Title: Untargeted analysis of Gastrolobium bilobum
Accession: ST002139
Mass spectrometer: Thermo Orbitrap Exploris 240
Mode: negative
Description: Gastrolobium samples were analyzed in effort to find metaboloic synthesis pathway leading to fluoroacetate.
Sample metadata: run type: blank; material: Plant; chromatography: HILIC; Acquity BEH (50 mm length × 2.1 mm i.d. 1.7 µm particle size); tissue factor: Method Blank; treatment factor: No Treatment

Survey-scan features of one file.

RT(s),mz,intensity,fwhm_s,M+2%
212,260.916,1.7e5,12,-
212,155.874,3.1e4,1,-
212,102.957,6.7e4,1,-
212,173.829,5.9e4,5,-
212,221.843,3.2e4,3,-
212,286.841,3.2e4,2,-
212,267.848,3.1e4,1,-
212,315.833,5.7e4,11,-
212,182.900,4.8e4,5,-
212,265.851,3.6e4,8,-
212,146.962,3.2e4,2,-
212,202.929,3.0e4,1,-
212,79.018,4.9e4,5,-
212,374.132,3.3e4,1,-
212,253.794,3.1e4,1,-
212,192.841,3.0e4,2,-
212,277.906,5.2e4,7,-
212,154.869,4.1e4,10,-
212,242.176,3.0e4,1,-
212,157.931,3.3e4,2,-
212,98.907,2.7e4,1,-
213,112.015,4.1e4,2,-
213,247.892,3.4e4,6,-
213,216.881,1.3e5,7,-
213,184.916,9.1e4,9,-
213,191.858,5.8e4,5,-
213,147.019,3.5e4,5,-
213,202.072,3.4e4,2,-
213,147.947,2.9e4,2,-
213,384.161,2.9e4,3,-
213,257.848,2.7e4,2,-
213,100.929,3.7e4,2,-
213,208.825,3.3e4,2,-
213,339.200,2.9e4,3,-
213,240.081,2.8e4,1,-
213,258.819,2.8e4,2,-
213,144.916,4.3e4,2,-
213,318.779,2.6e4,1,-
213,119.924,4.6e4,10,-
213,250.887,4.2e4,3,-
213,384.897,3.2e4,5,-
213,202.906,4.2e4,3,-
213,130.940,4.2e4,4,-
213,83.931,3.1e4,6,-
213,280.898,2.7e4,1,-
214,326.845,3.0e4,1,-
214,262.976,2.9e4,2,-
214,262.907,2.9e4,1,-
214,286.841,4.1e4,3,-
214,218.877,8.5e4,7,-
214,213.911,4.9e4,3,-
214,229.001,3.5e4,3,-
214,96.020,2.9e4,1,-
214,253.827,2.9e4,1,-
214,160.038,3.9e4,7,-
214,134.035,3.3e4,5,-
214,155.874,3.3e4,1,-
214,82.029,2.9e4,2,-
214,113.926,2.7e4,1,-
214,121.039,3.9e4,1,-
214,379.865,3.5e4,4,-
215,256.846,6.8e4,7,-
215,199.805,9.0e4,8,-
215,220.873,4.4e4,6,-
215,159.887,4.2e4,8,-
215,100.929,4.1e4,1,-
215,230.901,3.7e4,9,-
215,193.072,3.3e4,1,-
215,61.989,3.1e4,1,-
215,143.952,2.8e4,3,-
215,408.847,4.2e4,6,-
215,218.849,4.5e4,3,-
215,296.981,3.3e4,2,-
215,121.016,2.8e4,1,-
215,197.808,1.8e5,7,-
215,208.825,3.5e4,7,-
215,256.822,2.8e4,1,-
215,222.830,4.0e4,7,-
215,192.923,2.9e4,1,-
216,231.885,2.7e4,1,-
216,412.852,3.9e4,4,-
216,220.849,4.5e4,2,-
216,157.863,4.2e4,9,-
216,314.835,4.2e4,7,-
216,334.892,3.6e4,3,-
216,158.976,3.2e4,3,-
216,195.811,1.6e5,8,-
216,112.015,2.7e4,3,-
216,162.931,2.6e4,1,-
216,80.002,3.8e4,3,-
216,508.799,3.6e4,1,-
216,410.842,2.8e4,1,-
216,100.938,4.8e4,3,-
216,193.927,3.4e4,5,-
216,222.841,2.8e4,2,-
216,430.863,2.7e4,1,-
217,136.895,3.1e4,5,-
217,157.931,3.1e4,2,-
217,318.779,4.3e4,8,-
217,229.001,3.2e4,1,-
217,262.976,2.9e4,1,-
217,369.858,2.7e4,3,-
217,200.852,3.4e4,2,-
217,345.882,3.8e4,4,-
217,150.916,3.4e4,4,-
217,289.890,2.8e4,1,-
217,231.885,3.7e4,2,-
217,180.973,3.2e4,2,-
217,332.846,3.0e4,1,-
217,223.900,3.3e4,2,-
217,112.999,2.9e4,6,-
217,156.866,2.7e4,2,-
218,100.929,4.9e4,2,-
218,339.200,4.5e4,6,-
218,161.045,3.7e4,2,-
218,224.827,3.6e4,5,-
218,540.788,3.5e4,3,-
218,147.947,2.9e4,1,-
218,199.890,3.6e4,9,-
218,267.953,3.2e4,3,-
218,144.916,5.3e4,6,-
218,132.935,3.4e4,3,-
218,99.926,1.0e5,4,-
218,246.847,3.8e4,1,-
218,237.824,3.3e4,2,-
218,318.738,2.8e4,1,-
218,200.865,3.3e4,2,-
218,302.807,2.9e4,2,-
218,464.801,2.8e4,2,-
218,323.872,3.4e4,1,-
218,82.029,2.6e4,2,-
219,359.845,4.3e4,14,-
219,137.898,3.4e4,2,-
219,145.039,2.7e4,1,-
219,218.854,9.4e4,4,-
219,191.858,2.7e4,2,-
219,241.793,2.7e4,2,-
219,220.849,5.0e4,8,-
219,99.926,9.1e4,1,-
219,100.929,5.0e4,2,-
219,390.842,4.4e4,12,-
219,360.842,3.3e4,4,-
219,328.811,4.1e4,10,-
219,160.038,4.1e4,5,-
219,192.923,3.2e4,1,-
219,138.890,3.2e4,2,-
219,161.885,2.9e4,3,-
219,80.002,4.1e4,3,-
219,277.770,4.0e4,6,-
219,317.779,3.3e4,2,-
219,392.838,2.6e4,1,-
220,292.854,4.6e4,5,-
220,344.851,3.9e4,8,-
220,147.947,3.0e4,1,-
220,309.856,2.7e4,2,-
220,100.937,1.2e5,1,-
220,430.863,3.7e4,2,-
220,408.846,3.0e4,1,-
220,224.827,2.9e4,2,-
220,203.074,2.8e4,4,-
220,267.953,2.6e4,1,-
220,412.853,4.0e4,4,-
220,296.981,3.1e4,5,-
220,335.892,2.6e4,1,-
221,200.852,4.6e4,1,-
221,161.046,3.8e4,2,-
221,121.905,2.8e4,2,-
221,118.016,2.7e4,1,-
221,68.996,5.0e4,2,-
221,232.825,5.3e4,7,-
221,295.831,3.3e4,2,-
221,96.960,3.0e4,1,-
221,168.989,2.9e4,3,-
221,99.926,9.5e4,3,-
221,110.934,3.9e4,1,-
221,165.929,4.4e4,8,-
221,363.943,4.3e4,5,-
221,121.039,4.2e4,1,-
221,496.790,3.5e4,2,-
221,207.837,3.0e4,3,-
222,100.929,5.0e4,1,-
222,96.020,4.4e4,3,-
222,147.019,3.5e4,2,-
222,144.916,5.1e4,2,-
222,328.904,3.7e4,3,-
222,320.864,2.6e4,1,-
222,200.865,3.2e4,1,-
222,241.914,2.8e4,1,-
222,200.852,4.2e4,2,-
222,143.952,3.8e4,3,-
222,315.834,3.2e4,3,-
222,312.172,3.0e4,2,-
222,245.984,4.5e4,9,-
222,132.935,4.1e4,5,-
222,190.888,3.7e4,1,-
222,197.857,3.4e4,4,-
222,192.841,3.0e4,2,-
222,135.042,3.0e4,2,-
223,229.001,3.1e4,1,-
223,157.931,3.9e4,6,-
223,193.932,3.9e4,10,-
223,258.901,3.3e4,1,-
223,203.074,2.9e4,3,-
223,383.190,3.4e4,3,-
223,192.923,3.3e4,1,-
223,430.863,3.1e4,2,-
223,341.719,2.6e4,2,-
223,277.829,4.5e4,4,-
223,202.072,4.0e4,2,-
223,200.852,3.9e4,1,-
223,157.863,3.5e4,2,-
223,314.835,3.5e4,1,-
223,119.924,3.0e4,1,-
223,80.002,4.3e4,2,-
223,334.892,4.2e4,4,-
223,223.909,3.6e4,6,-
223,121.039,3.1e4,2,-
223,121.905,3.1e4,2,-
223,297.782,3.4e4,1,-
223,236.929,3.2e4,2,-
223,355.158,3.0e4,2,-
223,137.898,2.8e4,2,-
223,458.858,3.5e4,4,-
223,326.834,3.4e4,2,-
223,256.846,2.7e4,2,-
224,144.916,4.9e4,3,-
224,332.858,3.2e4,1,-
224,405.787,2.9e4,5,-
224,99.926,9.3e4,1,-
224,279.767,3.8e4,11,-
224,168.989,3.2e4,2,-
224,297.733,2.8e4,2,-
224,335.891,2.8e4,1,-
224,375.850,3.1e4,1,-
224,227.059,6.0e4,2,-
224,100.929,5.2e4,3,-
224,355.158,3.2e4,1,-
224,282.841,3.0e4,1,-
224,320.864,2.7e4,2,-
225,200.852,4.5e4,2,-
225,496.791,4.1e4,1,-
225,262.976,3.3e4,1,-
225,184.984,3.2e4,2,-
225,150.916,4.0e4,3,-
225,524.788,3.9e4,3,-
225,503.804,3.5e4,2,-
225,85.947,4.2e4,1,-
225,157.863,3.1e4,1,-
225,161.046,2.8e4,2,-
225,200.866,3.6e4,3,-
225,112.015,3.4e4,1,-
225,154.869,3.0e4,4,-
225,147.019,3.0e4,3,-
225,476.809,3.0e4,1,-
225,261.851,3.4e4,1,-
225,494.791,3.4e4,1,-
225,409.882,2.9e4,1,-
225,194.989,2.7e4,2,-
225,334.892,3.5e4,2,-
225,134.035,3.6e4,1,-
225,171.932,3.3e4,4,-
226,192.923,3.2e4,1,-
226,135.042,4.0e4,3,-
226,118.016,3.8e4,1,-
226,82.029,3.1e4,2,-
226,297.782,2.9e4,1,-
226,224.827,3.4e4,3,-
226,112.999,2.9e4,3,-
226,231.916,5.6e4,1,-
226,471.804,2.7e4,1,-
226,496.790,4.4e4,2,-
226,237.824,3.4e4,8,-
227,304.870,4.0e4,5,-
227,203.074,2.9e4,2,-
227,282.841,3.4e4,1,-
227,344.852,2.8e4,1,-
